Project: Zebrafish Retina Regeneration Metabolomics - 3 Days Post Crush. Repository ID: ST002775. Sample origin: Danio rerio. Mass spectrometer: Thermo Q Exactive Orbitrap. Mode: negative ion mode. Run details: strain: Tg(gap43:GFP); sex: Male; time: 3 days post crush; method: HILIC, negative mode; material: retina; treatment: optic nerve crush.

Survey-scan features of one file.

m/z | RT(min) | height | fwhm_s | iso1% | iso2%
174.002 | 5.58 | 4.4e6 | 3 | - | -
127.000 | 5.58 | 3.1e6 | 4 | - | -
116.071 | 5.58 | 1.6e6 | 7 | 5 | -
236.021 | 5.58 | 1.4e6 | 4 | - | -
171.027 | 5.59 | 1.2e7 | 12 | 6 | -
141.016 | 5.65 | 1.2e9 | 8 | 4 | 1
223.020 | 5.65 | 1.5e8 | 5 | 6 | 1
305.024 | 5.65 | 1.4e8 | 5 | 9 | 2
387.027 | 5.65 | 7.5e7 | 4 | 11 | 2
127.000 | 5.65 | 4.0e7 | 6 | 3 | 1
469.030 | 5.65 | 3.8e7 | 4 | 13 | 2
551.034 | 5.65 | 2.2e7 | 4 | 16 | 3
633.037 | 5.65 | 1.1e7 | 4 | 17 | 4
291.008 | 5.65 | 7.1e6 | 5 | 9 | -
715.041 | 5.65 | 6.6e6 | 5 | 22 | 5
209.004 | 5.65 | 5.8e6 | 5 | 6 | -
373.011 | 5.65 | 4.5e6 | 5 | 10 | -
797.044 | 5.65 | 2.7e6 | 5 | 25 | 4
455.015 | 5.65 | 2.6e6 | 4 | 15 | -
879.047 | 5.65 | 1.5e6 | 5 | 34 | -
537.018 | 5.65 | 1.5e6 | 5 | 14 | -
89.023 | 5.72 | 1.4e7 | 3 | - | -
119.034 | 5.72 | 4.9e6 | 6 | - | -
124.007 | 5.72 | 1.5e6 | 10 | - | -
116.928 | 5.73 | 7.3e6 | 3 | - | -
226.083 | 5.73 | 4.6e6 | 4 | 9 | 3
201.038 | 5.75 | 6.1e6 | 7 | 6 | 1
174.002 | 5.75 | 5.8e6 | 7 | 3 | 1
158.939 | 5.75 | 4.2e6 | 46 | 2 | 2
89.023 | 5.77 | 1.5e7 | 16 | - | -
146.965 | 5.79 | 1.7e6 | 18 | - | -
118.022 | 5.84 | 3.6e6 | 4 | - | -
201.997 | 5.84 | 2.1e6 | 3 | - | -
73.028 | 5.84 | 2.0e6 | 4 | - | -
208.073 | 5.86 | 1.5e6 | 5 | 9 | -
121.029 | 5.87 | 1.6e6 | 362 | - | -
155.001 | 5.89 | 3.8e6 | 23 | - | -
209.043 | 5.94 | 3.3e6 | 4 | 6 | -
262.990 | 5.94 | 3.1e6 | 20 | - | -
116.928 | 5.96 | 1.6e7 | 10 | 0 | 3
194.906 | 5.96 | 4.9e6 | 19 | - | -
117.928 | 5.98 | 1.9e6 | 21 | - | -
141.016 | 6.00 | 2.3e7 | 4 | - | -
116.928 | 6.00 | 1.6e7 | 3 | 0 | 3
89.023 | 6.01 | 1.2e7 | 4 | - | -
172.958 | 6.03 | 3.5e6 | 22 | - | -
377.087 | 6.03 | 2.9e6 | 4 | 14 | 31
341.110 | 6.03 | 2.8e6 | 5 | 13 | -
401.131 | 6.03 | 2.6e6 | 5 | 17 | -
404.106 | 6.03 | 2.4e6 | 4 | 13 | -
232.925 | 6.03 | 2.4e6 | 15 | - | -
431.142 | 6.03 | 1.9e6 | 4 | 15 | -
116.928 | 6.05 | 1.5e7 | 4 | - | -
155.001 | 6.05 | 4.2e6 | 14 | - | -
89.023 | 6.06 | 1.3e7 | 24 | - | -
131.034 | 6.06 | 2.7e6 | 4 | 5 | -
538.190 | 6.06 | 2.3e6 | 3 | 22 | -
196.072 | 6.08 | 2.6e8 | 3 | 8 | 1
133.013 | 6.08 | 1.9e6 | 4 | - | -
245.044 | 6.08 | 1.9e6 | 4 | - | -
393.154 | 6.10 | 9.5e6 | 4 | 16 | -
154.062 | 6.10 | 2.9e6 | 6 | 7 | -
197.070 | 6.10 | 2.8e6 | 5 | 8 | -
261.132 | 6.10 | 2.8e6 | 5 | 7 | -
295.999 | 6.10 | 2.2e6 | 4 | 8 | -
110.071 | 6.10 | 2.1e6 | 5 | 6 | -
152.082 | 6.10 | 1.7e6 | 5 | - | -
88.039 | 6.12 | 2.1e7 | 4 | 3 | -
119.034 | 6.12 | 5.1e6 | 25 | - | -
131.065 | 6.12 | 1.9e6 | 5 | 11 | -
283.114 | 6.13 | 2.8e6 | 6 | 9 | -
212.065 | 6.15 | 1.4e6 | 8 | 7 | -
262.990 | 6.17 | 2.9e6 | 21 | - | -
181.029 | 6.19 | 1.5e6 | 5 | 6 | -
116.928 | 6.20 | 1.8e7 | 3 | - | -
272.884 | 6.22 | 2.5e6 | 21 | - | -
210.088 | 6.24 | 3.6e7 | 6 | 10 | 1
384.055 | 6.24 | 2.8e6 | 6 | 6 | 9
116.928 | 6.27 | 1.9e7 | 14 | - | -
141.016 | 6.27 | 1.7e7 | 15 | - | -
155.001 | 6.33 | 4.9e6 | 14 | - | -
116.928 | 6.38 | 1.8e7 | 4 | - | -
310.903 | 6.38 | 2.1e6 | 15 | - | -
377.087 | 6.41 | 4.2e6 | 10 | 13 | 34
341.110 | 6.41 | 3.6e6 | 5 | 13 | 2
404.106 | 6.41 | 2.8e6 | 5 | 12 | 2
161.045 | 6.41 | 2.0e6 | 5 | 6 | -
401.131 | 6.41 | 1.7e6 | 9 | 15 | 3
89.023 | 6.45 | 7.7e6 | 5 | - | -
232.925 | 6.45 | 4.0e6 | 22 | - | -
208.935 | 6.45 | 2.4e6 | 25 | - | -
172.957 | 6.48 | 1.1e7 | 8 | - | -
89.023 | 6.48 | 9.2e6 | 4 | - | -
102.055 | 6.50 | 1.2e7 | 5 | 5 | -
155.001 | 6.50 | 5.5e6 | 12 | - | -
118.050 | 6.50 | 3.3e6 | 3 | 5 | 1
269.088 | 6.50 | 1.8e6 | 5 | - | -
232.979 | 6.50 | 1.6e6 | 8 | - | -
239.077 | 6.52 | 2.4e7 | 4 | 9 | 2
179.056 | 6.52 | 1.9e7 | 4 | 6 | 1
102.055 | 6.52 | 9.5e6 | 5 | 7 | -
215.033 | 6.52 | 9.4e6 | 5 | 7 | 34
147.029 | 6.52 | 2.2e6 | 25 | - | -
194.906 | 6.54 | 1.1e7 | 4 | - | -
288.970 | 6.54 | 4.2e6 | 3 | - | -
133.013 | 6.54 | 3.3e6 | 8 | - | -
195.906 | 6.54 | 1.6e6 | 4 | - | -
191.020 | 6.54 | 1.6e6 | 27 | - | -
188.056 | 6.55 | 2.2e6 | 3 | - | -
174.040 | 6.57 | 3.2e8 | 5 | 6 | 1
130.050 | 6.57 | 8.9e6 | 5 | - | -
273.967 | 6.57 | 5.7e6 | 3 | - | -
114.019 | 6.57 | 3.0e6 | 4 | 4 | 2
145.061 | 6.59 | 1.1e7 | 3 | - | -
156.030 | 6.59 | 1.9e6 | 5 | 7 | -
133.013 | 6.61 | 2.4e6 | 4 | - | -
119.034 | 6.62 | 5.1e6 | 35 | - | -
227.065 | 6.62 | 1.4e6 | 12 | 9 | -
118.050 | 6.64 | 3.7e6 | 25 | - | -
313.114 | 6.64 | 2.0e6 | 8 | 10 | -
145.061 | 6.66 | 4.8e7 | 15 | 5 | 1
107.044 | 6.66 | 1.0e7 | 3 | - | -
319.028 | 6.66 | 5.3e6 | 19 | 5 | 7
158.939 | 6.68 | 2.6e6 | 116 | - | -
214.049 | 6.69 | 1.7e7 | 4 | 6 | 1
89.023 | 6.69 | 6.4e6 | 8 | - | -
107.044 | 6.73 | 2.1e7 | 19 | 0 | 1
110.984 | 6.73 | 4.2e6 | 4 | - | -
104.034 | 6.73 | 3.3e6 | 12 | 4 | 12
281.011 | 6.75 | 4.5e6 | 22 | - | -
154.062 | 6.76 | 1.8e6 | 29 | - | -
116.928 | 6.78 | 2.3e7 | 13 | 0 | -
104.034 | 6.78 | 3.2e6 | 16 | 4 | -
245.115 | 6.78 | 1.5e6 | 9 | 11 | -
89.023 | 6.80 | 5.3e6 | 52 | - | -
155.001 | 6.80 | 5.3e6 | 12 | - | -
272.884 | 6.80 | 3.8e6 | 27 | - | -
110.984 | 6.82 | 6.4e6 | 14 | 1 | 1
266.941 | 6.82 | 1.5e6 | 20 | - | -
241.012 | 6.90 | 7.2e6 | 4 | 6 | -
119.034 | 6.90 | 4.8e6 | 12 | - | -
143.107 | 6.90 | 1.6e6 | 62 | - | -
205.083 | 6.90 | 1.4e6 | 9 | 8 | -
116.928 | 6.97 | 2.4e7 | 10 | - | -
141.016 | 6.97 | 1.3e7 | 10 | - | -
155.001 | 6.97 | 5.6e6 | 12 | - | -
172.957 | 6.97 | 3.8e6 | 28 | - | -
208.935 | 6.97 | 3.1e6 | 27 | - | -
232.925 | 6.97 | 3.0e6 | 27 | - | -
310.903 | 6.97 | 1.4e6 | 22 | - | -
175.072 | 6.99 | 2.8e6 | 6 | 7 | -
217.003 | 7.01 | 1.7e6 | 84 | - | -
273.039 | 7.02 | 2.3e7 | 4 | 7 | -
141.016 | 7.02 | 1.2e7 | 4 | - | -
346.057 | 7.04 | 6.4e6 | 15 | 11 | 1
116.928 | 7.06 | 2.3e7 | 4 | - | -
155.001 | 7.06 | 5.6e6 | 6 | - | -
302.052 | 7.08 | 3.0e6 | 5 | 12 | -
188.962 | 7.08 | 2.1e6 | 27 | - | -
320.012 | 7.08 | 1.6e6 | 19 | 5 | -
146.045 | 7.09 | 2.1e8 | 4 | 5 | 1
116.928 | 7.09 | 2.4e7 | 13 | - | -
128.034 | 7.09 | 7.6e6 | 8 | 5 | -
102.055 | 7.09 | 4.9e6 | 9 | - | -
315.082 | 7.09 | 2.3e6 | 5 | 11 | -
245.971 | 7.11 | 4.2e6 | 8 | 6 | 3
316.117 | 7.11 | 2.3e6 | 5 | 11 | -
183.970 | 7.11 | 1.7e6 | 8 | 5 | -
201.981 | 7.11 | 1.5e6 | 8 | - | -
245.115 | 7.13 | 2.0e6 | 5 | 10 | -
116.928 | 7.15 | 2.1e7 | 4 | - | -
217.003 | 7.15 | 1.4e6 | 5 | - | -
133.013 | 7.16 | 6.4e6 | 49 | - | -
231.099 | 7.18 | 3.0e6 | 5 | 10 | 3
191.067 | 7.18 | 1.9e6 | 9 | 8 | -
650.217 | 7.20 | 6.7e6 | 8 | 25 | 7
155.001 | 7.22 | 5.6e6 | 6 | - | -
563.184 | 7.22 | 4.2e6 | 7 | 23 | 5
503.163 | 7.22 | 2.8e6 | 5 | 20 | 4
347.041 | 7.27 | 1.5e6 | 19 | 12 | -
116.928 | 7.32 | 2.7e7 | 7 | - | -
141.016 | 7.32 | 1.3e7 | 16 | - | -
119.034 | 7.32 | 4.7e6 | 20 | - | -
172.957 | 7.32 | 4.7e6 | 9 | - | -
232.925 | 7.32 | 3.9e6 | 8 | - | -
208.935 | 7.32 | 3.0e6 | 8 | - | -
272.884 | 7.32 | 2.7e6 | 8 | - | -
310.903 | 7.32 | 2.2e6 | 8 | - | -
154.062 | 7.32 | 2.2e6 | 14 | 6 | -
117.928 | 7.36 | 3.5e6 | 57 | - | -
203.056 | 7.36 | 3.1e6 | 30 | 9 | 1
606.076 | 7.37 | 4.3e6 | 5 | 17 | 5
303.084 | 7.37 | 2.0e6 | 4 | - | -
171.006 | 7.39 | 7.0e6 | 12 | 3 | 1
96.969 | 7.39 | 5.7e6 | 4 | - | -
229.012 | 7.39 | 3.2e6 | 12 | 5 | -
308.100 | 7.39 | 2.5e6 | 40 | 12 | -
116.928 | 7.41 | 2.9e7 | 14 | 0 | -
333.060 | 7.41 | 4.6e6 | 4 | 9 | -
96.969 | 7.43 | 1.2e7 | 3 | - | -
